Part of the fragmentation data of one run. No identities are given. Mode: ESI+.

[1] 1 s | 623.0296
>25%: 393.9709	475.9941	477.9937	540.0062	541.0067	623.0316
<25%: 208.9693	267.9442	269.9424	289.9496	291.9464	292.9291	309.9500	310.0084	311.9541	331.9586	352.9448	373.9629	394.9703	413.9726	414.9608	416.9688	455.9751	478.0414	478.9874	508.8591	542.0286	558.0193	559.0082

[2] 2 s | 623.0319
>25%: 393.9666	415.9690	476.0006	477.9884	540.0115	623.0303
<25%: 287.9539	290.9286	292.9183	328.9727	331.9506	351.9633	352.9475	394.9427	410.0244	413.9757	418.9735	457.9810	478.9914	540.9995	558.0164	602.0504	620.8292

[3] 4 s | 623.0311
>25%: 477.9914	540.0046	623.0314
<25%: 247.9352	289.9020	291.9345	311.9538	331.9562	331.9972	332.9468	350.9532	373.9661	395.0610	413.9757	414.9477	415.9759	455.9821	475.9918	477.0000	478.9778	479.2719	494.0057	541.0145	542.0172	558.0181

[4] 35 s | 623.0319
>25%: 415.9666	457.9887	475.9926	477.9846	540.0039	541.0070	558.0139	623.0300
<25%: 204.0632	207.9804	246.9861	249.8986	274.9324	289.9347	309.9315	312.0207	329.9603	349.9653	360.0269	373.9638	394.0425	411.0112	413.9761	414.9720	455.9919	494.0057	519.7729	559.0242

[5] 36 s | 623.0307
>25%: 331.9555	393.9729	413.9713	455.9854	456.9946	475.9995	540.0089	558.0178	623.0289
<25%: 99.9931	138.0564	267.9457	270.0549	289.9359	292.9213	311.9394	333.9512	351.9549	415.9724	417.9577	456.0590	457.9741	472.3517	476.9962	477.9869	541.0154

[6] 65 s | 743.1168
>25%: 622.0302
<25%: 105.0689	106.0678	122.0960	186.0758	204.0815	205.0681	236.9758	310.1309	319.2390	342.1243	351.1433	365.1141	371.0021	388.1341	426.8167	426.9276	433.0611	437.0206	453.9194	464.8946	466.0314	476.9424	491.9498	495.9294	498.2917	509.0698	523.0319	547.9689	562.7553	616.4437	620.4330	623.0353	624.0397	716.5733	726.8585

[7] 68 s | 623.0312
>25%: 477.9901	540.0074	541.0074	558.0247	623.0322
<25%: 125.9885	168.0063	185.9539	206.9684	208.9635	211.1329	250.8234	284.8846	287.9594	288.9925	299.3257	316.9382	331.9560	347.9732	349.9598	351.9596	352.9448	399.2366	414.0352	436.0033	471.5315	473.0435	473.6965	478.0495	497.9857	523.1230	540.0895	553.9812	592.2363	596.7000	621.3643

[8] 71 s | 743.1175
>25%: 122.0967	622.0273
<25%: 68.9568	105.0714	106.0751	123.1003	135.0046	157.0500	162.0793	205.0682	288.0269	366.9320	372.0866	432.9041	464.1494	486.1422	491.9007	493.8734	501.9015	507.3806	518.4190	529.1189	540.0065	546.5533	549.7227	611.1106	619.4534	622.1185	623.0331	624.0212	624.0878	635.1909	650.2740	688.8525	724.8987	740.0806

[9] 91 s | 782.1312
>25%: 144.0802	161.1071
<25%: 61.9396	132.9843	143.0668	144.1077	145.0854	158.9163	162.1097	176.0411	186.0786	260.1356	284.0899	305.1001	333.1212	392.0209	428.0868	437.1703	460.0428	465.9711	501.9460	528.6890	534.8865	565.9288	570.8622	571.8363	595.8798	596.8895	608.0430	622.0392	632.7883	676.8791	706.4197	728.8805	743.7840	763.8789

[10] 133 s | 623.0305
>25%: 393.9722	413.9729	455.9790	477.9886	540.0063	558.0181	623.0332
<25%: 125.9938	168.0038	204.9757	208.9637	227.9929	244.9291	269.9372	271.9271	274.9274	287.9472	291.9368	292.8614	296.8789	305.1108	343.9176	351.9562	355.0770	406.9510	415.9748	416.9814	456.9828	478.9808	489.5627	540.1085	541.0028	542.3792	558.0878	600.7036	610.8997

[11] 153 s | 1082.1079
>25%: 144.0804	145.0850	161.1062
<25%: 77.9322	115.0517	117.0711	132.0964	142.0747	144.1149	144.9968	146.0856	161.1343	162.1102	162.1351	205.0427	365.1105	388.1501	406.0456	536.1519	608.9211	610.2855	619.8989	644.0089	692.1592	732.9223	843.0316	853.8475	915.9802	920.1904	921.9872	922.9904	943.9705	945.8494	947.0786	988.1214

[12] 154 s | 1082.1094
>25%: 144.0805	161.1069
<25%: 90.0748	143.0716	145.0839	145.8766	157.0426	157.0824	162.1119	297.0947	390.1932	400.0277	407.1599	507.0899	564.0912	732.0669	732.8362	802.0557	809.6001	819.9609	826.9200	845.2957	847.4296	861.2869	878.6945	884.9693	885.8743	895.2708	905.8472	922.0365	923.0327	930.1849	943.9831	964.7418	988.0464	988.2589

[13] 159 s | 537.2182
>25%: 126.0549	138.0550	144.0661	162.0776	163.0834	168.0671	186.0762	276.1088	301.1393	329.1322	330.1319
<25%: 67.0911	96.0435	108.0403	127.0394	139.0574	156.1371	173.1859	180.0862	180.1120	188.0961	217.0898	230.0926	277.1103	290.1326	305.1697	347.1379	348.1461	349.1498	350.1757	381.0201	437.1804	458.1689	462.2157	470.0264	476.1897

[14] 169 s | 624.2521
>25%: 622.0294
<25%: 101.0675	105.9841	131.0248	138.0520	142.8292	150.0525	162.0812	196.0910	212.9190	262.9036	267.9427	288.9793	290.0041	306.0595	333.9529	335.6769	342.8752	353.9655	360.1367	374.9683	393.9640	408.1192	414.9827	416.9896	436.0784	452.1894	465.1781	469.2686	477.9922	478.9839	486.6555	540.0090	558.0182	587.4960	599.1748

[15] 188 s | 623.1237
>25%: 106.0638	122.0241	130.0496	132.1009	143.0858	147.0765	148.0840	170.0479	174.0564	188.0715	195.0761	202.0647	204.0873	208.9889	209.0929	219.0506	228.8399	241.0855	254.9264	329.1458	331.9621	366.0306	373.1993	376.0660	378.1077	383.0443	384.0486	393.9731	475.9894	477.0033	477.0559	477.9946	478.0936	540.0048	541.0209	558.0157

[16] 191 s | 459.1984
>25%: 241.0948	242.1000
<25%: 106.9747	110.0621	132.0986	133.0622	136.0412	143.1143	149.1260	153.0894	156.0848	157.1321	197.1360	199.1170	202.1014	209.1245	218.1189	219.1153	232.0929	235.0641	240.7423	247.0253	249.1547	263.0935	268.1930	275.1750	312.1330	313.9408	316.1636	322.0974	328.1727	347.7989	356.2012	367.2708	372.2440	442.1176

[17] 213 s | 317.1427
>25%: 144.0799
<25%: 79.0788	85.0437	86.0051	88.0226	103.0515	110.0705	111.0571	116.9227	117.0695	118.0690	121.1036	131.0042	131.0247	143.0731	144.0448	145.0815	165.8336	185.1010	202.1099	203.1371	235.0459	274.1111	275.0696

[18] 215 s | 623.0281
>25%: 86.0973	110.0726	125.9930	160.0510	173.0734	173.0917	175.0298	187.1403	202.0873	213.1306	215.1406	217.0839	240.0889	246.9660	263.1355	266.0780	269.9382	298.7998	299.0026	331.1359	331.9497	339.1190	373.9562	391.9842	415.9744	467.6718	476.0015	477.9916	478.9851	483.2187	484.9988	535.2498	540.0114	541.0071	619.9975	623.0325

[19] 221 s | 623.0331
>25%: 120.0804	129.0639	160.0424	160.0647	190.9778	201.1193	206.9856	253.0858	272.0909	286.9384	331.1361	338.1322	354.9345	371.9525	393.9698	417.0015	455.9915	475.9897	477.9921	484.1413	508.0033	539.9997	558.0175	602.0194	608.6904	623.0347
<25%: 129.1011	132.1078	200.0635	204.9717	229.9208	331.9903	394.0786	477.9591	520.0180	520.7708

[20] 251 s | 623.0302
>25%: 415.9692	455.9875	477.9934	540.0009	602.0312	623.0299
<25%: 59.9132	86.0974	112.0754	115.0367	125.9886	164.9287	184.1099	185.1227	206.1000	245.0736	246.9912	248.9792	314.9879	320.1562	329.9688	331.9541	334.9560	351.9604	352.9338	368.1478	371.9755	393.9688	416.9650	429.2023	475.9814	477.2684	529.2516	544.0793	558.0139	612.7039

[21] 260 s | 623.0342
>25%: 226.2312	250.9681	286.9381	290.9218	333.9451	351.0390	413.9781	433.2224	441.7164	477.9847	491.4993	540.0069	558.0082	623.0248
<25%: 83.0590	84.0931	128.0631	129.0525	129.1180	140.1101	153.1016	168.0066	175.0849	193.0491	201.0853	245.1357	251.1508	260.1451	297.0910	311.9644	329.9488	354.8406	457.9802	475.9915	479.1024	556.9279

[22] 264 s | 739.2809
>25%: 381.1353	382.1405
<25%: 127.0888	201.1560	214.0866	216.1478	224.8969	240.1199	247.1318	258.1102	278.7347	295.2234	307.8634	309.1238	327.1259	350.1349	361.0387	364.7345	378.8233	382.1898	383.0172	383.1331	386.9721	400.8669	407.0636	435.9910	482.2145	544.2369	596.9626	597.0306	609.1467	616.2369	621.0080	622.9563	644.0088	713.3475

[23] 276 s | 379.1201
>25%: 379.1192
<25%: 91.0547	95.0836	106.0680	135.0809	143.9408	144.0744	145.0496	157.0526	158.9140	162.9893	164.9304	167.0288	173.0735	174.0137	175.0510	175.1036	187.1024	190.9642	191.9930	209.1161	245.0084	248.0421	265.1485	268.9458	273.0789	281.0762	294.0908	296.1978	299.0992	331.2267	336.9565

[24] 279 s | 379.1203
>25%: 379.1196
<25%: 105.0671	107.0714	135.0947	143.0050	144.0744	159.0517	165.9822	176.8888	203.0862	209.0298	212.9509	236.0457	243.1016	248.0466	250.1220	260.1101	272.9901	274.0388	278.0581	286.9620	294.0395	294.0634	295.0766	295.1244	323.0080	331.2152	376.1469

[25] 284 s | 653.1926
>25%: 338.0934
<25%: 50.9629	111.0948	115.0580	129.1023	157.0325	176.8702	184.0100	184.1206	207.0885	267.9262	294.0670	313.1384	313.7261	313.9444	314.0501	316.8038	317.0869	330.0589	338.2283	339.0930	340.0887	354.2457	381.0433	386.7726	388.7454	432.8255	442.9625	484.9682	486.8480	551.9666	553.0927	585.2668	596.8507	634.3444	641.2320

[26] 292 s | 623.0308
>25%: 111.0802	373.9566	413.9710	477.9910	540.0065	559.0106	623.0344
<25%: 133.0692	136.0762	163.0045	184.9389	191.9544	268.9839	269.7614	289.9502	298.9410	310.9230	313.0472	316.9704	322.8296	332.9583	349.9751	352.0309	383.4182	393.9713	395.9630	399.0583	456.0358	456.9999	476.0007	476.9809	494.0019	496.9000	539.8083	540.0901	558.0201

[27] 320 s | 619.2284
>25%: 80.9477	108.0880	125.9907	132.1011	135.0024	195.0152	229.1169	247.9013	256.9525	266.9610	271.2293	274.9414	285.1903	308.9598	310.0159	310.9932	329.9474	349.0133	369.9314	371.9643	372.9464	393.3056	393.9713	411.9739	412.2459	412.9525	455.9892	457.9810	475.9943	476.0862	477.9948	516.8548	540.0036	541.0134	558.1022	619.2215

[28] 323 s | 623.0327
>25%: 540.0042	541.0082	558.0192	623.0329
<25%: 129.1046	141.0199	162.0464	189.0964	208.9636	222.9662	262.1465	265.1385	271.9597	290.8813	295.3087	299.0508	307.9575	309.9631	319.1184	319.1468	321.7480	331.9468	332.9362	353.0047	354.9232	392.9583	393.9749	394.9507	406.2177	415.9781	424.9627	439.1986	475.9884	511.1532	558.1156	621.3051

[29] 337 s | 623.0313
>25%: 477.9875	478.9777	540.0074	558.0144	602.0295	621.4218	623.0289
<25%: 132.9912	162.9969	163.0197	175.0667	187.9463	188.0063	199.0583	211.1851	226.9795	230.9318	235.1162	245.1111	251.0566	264.0749	271.9402	296.9543	329.9545	333.9419	339.7683	354.9465	364.9207	391.9622	393.9771	397.1822	415.9725	429.0419	456.0080	462.1134	541.0097

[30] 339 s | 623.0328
>25%: 248.9445	415.9592	475.9875	477.9908	540.0045	621.4163	623.0298
<25%: 90.1010	130.0460	138.0894	139.1120	204.0023	227.9869	229.1259	237.1230	249.9523	287.9462	290.9391	291.9334	298.9616	309.9563	329.9725	352.9863	371.2400	371.9373	371.9680	374.1565	379.8107	393.9680	407.9265	409.1626	410.1739	416.9490	494.0177	558.0240	578.0713

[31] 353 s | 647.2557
>25%: 299.2609	349.0072
<25%: 81.0658	95.0565	111.1179	123.1158	138.1384	151.1649	176.9940	183.0139	195.0005	213.1541	216.1070	244.9773	245.0769	256.9528	271.9665	274.9747	286.1378	289.2126	299.1198	300.2652	318.1749	330.9983	349.0567	350.0135	351.0097	352.9341	406.9596	412.9646	475.2559	517.8177	554.7822	554.8150	640.3773	644.0092

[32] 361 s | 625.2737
>25%: 299.2599	300.2639	622.0285	623.0306
<25%: 71.0055	83.0827	84.0786	95.0874	155.0065	229.0386	229.9179	260.9668	268.0175	269.9377	302.9030	309.0190	330.0158	331.9506	335.0835	368.8499	371.9833	397.1821	436.2526	448.8982	454.2036	455.9803	463.1865	476.0122	478.0010	494.0061	539.9992	551.0193	568.0734	573.1637	622.1171	622.1529

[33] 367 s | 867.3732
>25%: 453.1686
<25%: 140.0717	147.0579	148.1301	184.0748	185.9160	192.1444	233.1634	307.2115	311.9928	312.7763	315.0832	340.0981	346.8989	357.1739	415.2134	437.1945	438.1988	439.1857	453.2362	454.1725	455.1703	455.2336	456.1799	526.8672	533.0312	621.1220	645.2756	647.2667	652.7807	682.9751	687.8983	713.0557	720.8585	785.9967	835.0984

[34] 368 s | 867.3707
>25%: 453.1682	454.1711
<25%: 92.0324	158.9968	181.0562	205.1227	208.0053	226.0224	304.8195	307.2224	332.9477	357.6629	391.2153	397.6899	416.2127	437.1968	437.4331	452.8284	453.2427	454.2362	455.1691	456.1692	458.7357	468.2275	469.2388	535.0669	543.9224	551.2113	575.0505	617.8525	630.6561	634.0602	645.4583	722.9371	734.9050	800.8186

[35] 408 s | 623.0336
>25%: 169.1292	228.0861	299.2653	309.9494	325.9157	351.9628	371.1635	455.9904	477.9875	540.0076	541.0163	623.0305
<25%: 105.9861	183.1134	247.9326	290.0956	303.1281	310.9336	330.8869	345.0062	365.4261	368.2625	372.9810	391.9782	392.9785	452.9339	475.9937	476.9997	478.9945	537.2115	549.2526	556.6520	558.0101	559.0183	560.0198	560.1327

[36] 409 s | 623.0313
>25%: 195.1068	375.9580	393.9767	540.0091	558.0162	623.0269
<25%: 212.9160	227.9718	241.0418	270.0029	271.9728	312.0103	313.1490	331.9650	353.9753	379.1677	388.8710	396.9444	402.2292	404.0656	415.9678	416.9447	455.9761	460.0719	475.9842	477.9886	478.0331	481.8697	488.2615	496.0360	519.2387	541.0141	542.0133	559.0366	575.1450	578.2670

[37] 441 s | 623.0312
>25%: 205.0966	214.8346	215.1815	228.1338	244.9249	247.2067	248.9129	248.9851	258.9955	267.9457	291.9366	301.1410	306.7626	315.1924	329.9546	331.9540	332.9217	333.9417	343.1326	367.7739	373.1878	373.9601	384.4071	385.1753	393.9673	396.0141	401.7309	415.9739	477.9975	527.2822	529.1874	540.0084	558.0153	583.0135	620.3837	623.0294

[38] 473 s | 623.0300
>25%: 117.9934	153.0918	164.9312	167.1725	227.9747	366.7187	367.2823	400.1745	416.9611	455.0043	477.9942	478.7023	540.0147	541.0023	558.0759	565.0070	586.9029	620.4303	620.4925	621.4112	623.0308
<25%: 105.9880	137.0075	162.9967	229.9177	287.9492	289.9327	310.9472	321.2346	384.1811	415.9839	449.0579	476.0226	487.1945	557.9135	619.4427

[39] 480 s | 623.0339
>25%: 106.0087	156.8260	175.0326	186.9747	211.1245	246.9164	272.0780	280.3502	284.2981	290.0178	291.2208	319.2253	354.0142	354.9386	389.0438	393.9721	394.2049	411.9756	413.9711	415.9654	457.0043	477.9962	486.3751	540.0032	541.0099	558.0339	602.0151	605.0331	607.3872	620.4489	623.0291
<25%: 239.9877	270.3266	444.2903	537.8475	540.7650

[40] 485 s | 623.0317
>25%: 95.0817	125.9909	134.0203	164.9288	267.1396	331.9471	393.9774	415.9703	429.7752	475.9810	527.1094	540.0099	541.0006	558.0124	621.4375	623.0282
<25%: 144.0721	230.9771	251.9268	267.9395	268.9883	272.7473	277.8661	289.9536	296.3518	367.1303	386.0774	406.8192	413.9832	414.9666	464.3425	476.0232	620.3646	620.4487	621.1917	621.3056

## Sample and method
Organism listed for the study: Homo sapiens
Acquired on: maXis
Preparation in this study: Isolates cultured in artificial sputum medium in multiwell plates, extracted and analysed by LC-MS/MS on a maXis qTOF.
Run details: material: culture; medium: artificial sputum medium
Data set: CF Strains ASM Media
Repository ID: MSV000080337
